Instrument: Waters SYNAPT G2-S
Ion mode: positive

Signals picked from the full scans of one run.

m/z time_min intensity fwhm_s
1052.328 10.70 8.0e2 9
421.286 10.70 5.7e2 17
770.121 10.70 5.3e2 34
263.237 10.70 4.3e2 13
268.262 10.73 1.3e4 15
515.677 10.73 6.9e3 16
371.325 10.73 6.7e3 11
393.307 10.73 6.0e3 23
768.118 10.73 3.9e3 110
409.281 10.73 3.9e3 17
1004.334 10.73 2.7e3 18
410.283 10.83 6.5e2 13
625.520 10.83 6.3e2 17
329.314 10.89 2.2e3 18
523.254 10.89 8.9e2 7
279.230 10.92 8.4e2 42
978.324 10.98 8.5e2 26
337.105 10.98 7.7e2 9
149.060 10.98 5.6e2 17
395.250 11.04 6.8e2 52
1032.354 11.04 6.8e2 31
503.677 11.13 6.7e3 24
1006.346 11.13 6.1e3 26
229.085 11.13 4.6e3 45
385.064 11.13 1.5e3 18
769.121 11.13 1.1e3 44
1028.326 11.13 9.8e2 22
429.037 11.13 5.2e2 19
339.227 11.13 4.8e2 50
150.112 11.13 4.4e2 22
159.058 11.13 4.2e2 16
1031.348 11.16 1.4e3 26
566.729 11.16 1.1e3 20
354.284 11.16 8.3e2 13
281.246 11.16 4.6e2 48
1035.389 11.20 5.1e2 11
397.287 11.23 5.3e2 28
345.244 11.23 4.8e2 54
808.512 11.32 1.7e3 24
575.495 11.32 4.5e2 22
